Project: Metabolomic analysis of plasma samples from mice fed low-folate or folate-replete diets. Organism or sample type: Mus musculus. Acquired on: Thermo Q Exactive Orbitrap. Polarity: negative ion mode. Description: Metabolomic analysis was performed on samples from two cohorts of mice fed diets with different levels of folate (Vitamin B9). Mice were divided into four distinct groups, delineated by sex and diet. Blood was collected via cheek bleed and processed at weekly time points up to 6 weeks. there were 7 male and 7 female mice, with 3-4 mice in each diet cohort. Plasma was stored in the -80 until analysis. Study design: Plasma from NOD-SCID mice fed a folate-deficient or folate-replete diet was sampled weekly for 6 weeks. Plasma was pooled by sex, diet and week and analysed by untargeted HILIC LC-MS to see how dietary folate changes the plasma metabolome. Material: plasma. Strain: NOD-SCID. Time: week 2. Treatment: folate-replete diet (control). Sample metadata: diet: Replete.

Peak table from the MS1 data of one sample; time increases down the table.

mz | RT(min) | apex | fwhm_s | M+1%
546.249 | 9.94 | 4.5e4 | 6 | -
348.055 | 9.96 | 3.5e5 | 13 | 12
306.077 | 9.96 | 3.2e5 | 35 | -
177.041 | 9.96 | 2.3e5 | 14 | -
516.206 | 9.96 | 1.4e5 | 12 | 28
132.080 | 9.96 | 1.1e5 | 9 | -
238.109 | 9.96 | 1.1e5 | 88 | -
212.045 | 9.96 | 8.7e4 | 12 | -
239.116 | 9.96 | 7.2e4 | 9 | -
203.068 | 9.96 | 7.0e4 | 8 | -
356.040 | 9.96 | 5.9e4 | 9 | -
408.021 | 9.96 | 5.6e4 | 12 | -
343.078 | 9.96 | 5.2e4 | 8 | -
244.060 | 9.96 | 4.7e4 | 16 | -
381.080 | 9.96 | 4.4e4 | 8 | -
568.199 | 9.96 | 3.7e4 | 5 | -
214.069 | 9.96 | 3.7e4 | 8 | -
281.015 | 9.96 | 3.6e4 | 8 | -
415.131 | 9.96 | 3.6e4 | 8 | -
466.154 | 9.96 | 3.4e4 | 6 | -
185.057 | 9.98 | 1.2e5 | 12 | -
131.079 | 9.98 | 7.8e4 | 5 | -
230.046 | 9.98 | 5.2e4 | 12 | -
305.087 | 9.98 | 4.4e4 | 9 | -
175.038 | 9.98 | 4.3e4 | 8 | -
131.090 | 9.98 | 4.1e4 | 7 | -
374.051 | 9.98 | 3.7e4 | 11 | -
283.105 | 10.00 | 3.1e5 | 12 | 12
156.031 | 10.00 | 9.4e4 | 12 | -
387.141 | 10.00 | 6.3e4 | 9 | -
302.035 | 10.00 | 5.1e4 | 13 | -
178.060 | 10.00 | 4.7e4 | 9 | -
244.131 | 10.00 | 4.4e4 | 6 | -
339.094 | 10.00 | 4.2e4 | 11 | -
115.040 | 10.02 | 4.2e5 | 6 | -
300.050 | 10.02 | 2.1e5 | 12 | -
236.063 | 10.02 | 2.0e5 | 13 | -
363.133 | 10.02 | 5.3e4 | 12 | -
218.067 | 10.02 | 5.3e4 | 20 | -
307.081 | 10.02 | 3.9e4 | 22 | -
252.019 | 10.02 | 3.8e4 | 12 | -
134.050 | 10.03 | 2.6e5 | 6 | -
357.140 | 10.03 | 7.9e4 | 6 | -
379.122 | 10.03 | 7.1e4 | 7 | -
329.109 | 10.03 | 7.0e4 | 6 | -
356.101 | 10.03 | 5.4e4 | 7 | -
268.050 | 10.03 | 4.1e4 | 11 | -
142.051 | 10.05 | 1.8e5 | 12 | -
334.119 | 10.05 | 1.4e5 | 7 | -
267.073 | 10.05 | 6.9e4 | 12 | -
155.035 | 10.05 | 4.5e4 | 12 | -
186.041 | 10.05 | 4.1e4 | 13 | -
245.013 | 10.07 | 2.1e5 | 13 | -
182.044 | 10.07 | 1.9e5 | 9 | -
115.004 | 10.07 | 1.3e5 | 14 | -
222.036 | 10.07 | 5.3e4 | 7 | -
242.997 | 10.07 | 4.6e4 | 11 | -
342.074 | 10.07 | 3.8e4 | 5 | -
200.057 | 10.07 | 3.4e4 | 8 | -
92.048 | 10.09 | 3.7e5 | 11 | -
136.038 | 10.09 | 3.5e5 | 11 | -
297.071 | 10.09 | 2.3e5 | 8 | -
119.017 | 10.09 | 2.1e5 | 11 | -
292.061 | 10.09 | 1.7e5 | 8 | -
388.984 | 10.09 | 1.7e5 | 11 | -
136.044 | 10.09 | 1.5e5 | 11 | -
199.016 | 10.09 | 1.3e5 | 9 | -
119.030 | 10.09 | 1.2e5 | 9 | -
479.158 | 10.09 | 1.0e5 | 12 | -
243.063 | 10.09 | 6.8e4 | 8 | -
311.007 | 10.09 | 6.3e4 | 9 | -
320.092 | 10.09 | 5.7e4 | 7 | -
348.129 | 10.09 | 5.2e4 | 8 | -
287.050 | 10.09 | 4.6e4 | 7 | -
305.996 | 10.09 | 4.5e4 | 9 | -
260.126 | 10.09 | 3.5e4 | 9 | -
410.973 | 10.09 | 3.5e4 | 12 | -
78.959 | 10.09 | 3.4e4 | 18 | -
154.013 | 10.11 | 1.8e5 | 9 | -
133.028 | 10.11 | 1.7e5 | 11 | -
139.045 | 10.11 | 1.1e5 | 11 | -
163.025 | 10.11 | 1.0e5 | 11 | -
383.974 | 10.11 | 7.4e4 | 9 | -
194.005 | 10.11 | 4.7e4 | 8 | -
466.962 | 10.11 | 4.0e4 | 11 | -
290.100 | 10.11 | 3.6e4 | 14 | -
331.037 | 10.13 | 5.4e4 | 7 | -
624.148 | 10.13 | 4.5e4 | 22 | -
474.147 | 10.13 | 4.0e4 | 9 | -
136.992 | 10.15 | 5.8e4 | 56 | -
221.067 | 10.15 | 4.1e4 | 33 | -
264.987 | 10.15 | 3.4e4 | 11 | -
326.962 | 10.17 | 1.3e5 | 9 | -
248.984 | 10.17 | 1.2e5 | 11 | -
229.012 | 10.17 | 1.1e5 | 11 | -
212.963 | 10.17 | 7.3e4 | 11 | -
241.095 | 10.17 | 7.1e4 | 14 | -
240.001 | 10.17 | 6.3e4 | 13 | -
243.049 | 10.17 | 3.8e4 | 15 | -
264.041 | 10.17 | 3.6e4 | 11 | -
